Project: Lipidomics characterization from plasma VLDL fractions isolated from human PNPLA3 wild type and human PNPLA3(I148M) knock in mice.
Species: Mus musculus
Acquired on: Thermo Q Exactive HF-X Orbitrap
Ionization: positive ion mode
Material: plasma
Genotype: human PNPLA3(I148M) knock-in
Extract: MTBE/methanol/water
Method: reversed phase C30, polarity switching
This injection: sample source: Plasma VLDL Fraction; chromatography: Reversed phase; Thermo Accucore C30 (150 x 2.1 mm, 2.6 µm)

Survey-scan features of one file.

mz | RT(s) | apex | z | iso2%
919.7163 | 1249 | 8.9e5 | 1 | -
952.8146 | 1249 | 6.8e5 | 1 | 79
898.7865 | 1249 | 1.2e8 | 1 | 23
969.8236 | 1249 | 9.1e6 | 1 | 22
224.6914 | 1249 | 1.1e6 | - | -
224.6984 | 1249 | 8.2e5 | - | -
965.8284 | 1249 | 7.7e5 | 1 | -
224.9422 | 1249 | 7.2e5 | - | -
224.9490 | 1249 | 5.5e5 | - | -
599.5034 | 1250 | 8.2e5 | 1 | -
872.7711 | 1251 | 2.4e8 | 1 | 20
943.8079 | 1251 | 1.8e7 | 1 | 23
218.1876 | 1251 | 2.1e6 | 2 | -
893.7008 | 1251 | 1.8e6 | 1 | 29
218.1944 | 1251 | 1.8e6 | 2 | -
915.8136 | 1251 | 1.6e6 | 1 | -
939.8115 | 1251 | 1.6e6 | 1 | -
575.5028 | 1251 | 1.3e6 | 1 | -
218.4384 | 1251 | 1.3e6 | - | -
928.7979 | 1251 | 1.1e6 | 1 | -
927.8091 | 1251 | 1.1e6 | - | -
218.4452 | 1251 | 1.1e6 | - | -
1029.8820 | 1251 | 8.5e5 | 1 | 30
380.3370 | 1251 | 7.6e5 | - | -
224.9000 | 1251 | 5.8e5 | - | -
877.7258 | 1252 | 1.5e7 | 1 | 20
948.8021 | 1255 | 1.7e7 | 1 | -
972.8001 | 1255 | 2.0e6 | 1 | -
1019.8407 | 1255 | 1.2e6 | 1 | 32
953.7580 | 1255 | 1.1e6 | 1 | -
993.8244 | 1256 | 3.7e6 | 1 | 38
700.6315 | 1256 | 9.9e5 | - | -
922.7868 | 1257 | 6.0e7 | 1 | -
927.7418 | 1257 | 5.1e6 | 1 | -
910.7870 | 1257 | 9.0e5 | 1 | -
230.6913 | 1257 | 5.8e5 | - | -
943.7193 | 1257 | 5.8e5 | 1 | -
815.7840 | 1257 | 5.3e5 | 1 | -
808.7393 | 1258 | 6.3e5 | - | -
896.7709 | 1259 | 1.5e7 | 1 | -
974.8176 | 1259 | 3.5e6 | 1 | 31
967.8071 | 1259 | 1.1e6 | 1 | -
886.7865 | 1260 | 4.8e6 | 1 | 20
901.7261 | 1260 | 1.7e6 | 1 | -
891.7417 | 1260 | 6.3e5 | 1 | -
931.8084 | 1260 | 5.6e5 | 1 | -
860.7708 | 1261 | 8.0e6 | 1 | 20
865.7262 | 1261 | 1.1e6 | 1 | -
851.6776 | 1262 | 8.5e5 | 1 | 26
705.6385 | 1262 | 5.4e5 | - | -
955.7707 | 1263 | 5.6e5 | - | -
250.1776 | 1264 | 8.8e5 | - | -
924.8019 | 1265 | 2.0e7 | 1 | -
929.7573 | 1265 | 2.4e6 | 1 | 22
996.8431 | 1265 | 1.1e6 | 1 | -
912.8023 | 1265 | 8.3e5 | 1 | 29
903.7418 | 1266 | 3.9e6 | 1 | -
969.8237 | 1266 | 2.4e6 | 1 | -
310.2351 | 1266 | 5.3e5 | - | -
898.7865 | 1267 | 3.6e7 | 1 | -
872.7709 | 1269 | 1.2e7 | 1 | -
950.8157 | 1269 | 5.3e6 | 1 | 26
877.7250 | 1269 | 8.3e5 | 1 | -
943.8064 | 1269 | 8.1e5 | 1 | -
900.8359 | 1270 | 1.9e7 | 1 | 16
834.7538 | 1270 | 1.5e7 | 1 | 15
850.7283 | 1270 | 1.6e6 | 1 | -
833.7464 | 1270 | 1.2e6 | - | -
871.8443 | 1270 | 1.2e6 | - | -
827.7865 | 1270 | 7.8e5 | - | -
829.7989 | 1270 | 2.7e8 | 1 | 17
570.5469 | 1270 | 4.5e6 | 1 | 12
207.4449 | 1270 | 2.3e6 | 2 | -
207.4512 | 1270 | 2.0e6 | 2 | -
523.4714 | 1270 | 1.5e6 | 1 | -
856.8089 | 1270 | 1.5e6 | 1 | -
207.6957 | 1270 | 1.5e6 | - | -
885.8237 | 1270 | 1.4e6 | 1 | -
882.8252 | 1270 | 1.2e6 | 1 | -
207.7019 | 1270 | 1.2e6 | - | -
896.8411 | 1270 | 1.1e6 | 1 | 47
424.3632 | 1270 | 9.2e5 | 1 | -
986.9069 | 1270 | 8.0e5 | 1 | -
828.7930 | 1271 | 1.9e7 | - | -
872.8411 | 1271 | 1.6e6 | 1 | -
937.8047 | 1271 | 9.1e5 | - | -
936.8028 | 1271 | 8.4e5 | - | -
549.4880 | 1271 | 5.4e5 | - | -
822.7549 | 1273 | 8.7e6 | 1 | 17
893.7923 | 1273 | 8.2e5 | - | -
956.8303 | 1273 | 6.2e5 | - | -
439.3824 | 1273 | 6.1e5 | - | -
774.6917 | 1273 | 5.9e5 | - | -
900.8013 | 1274 | 1.4e8 | 1 | 22
971.8392 | 1274 | 9.5e6 | 1 | 26
905.7572 | 1274 | 5.8e6 | 1 | 16
225.1952 | 1274 | 1.4e6 | - | -
953.8279 | 1274 | 1.1e6 | - | -
225.2021 | 1274 | 9.5e5 | - | -
967.8420 | 1274 | 8.2e5 | - | -
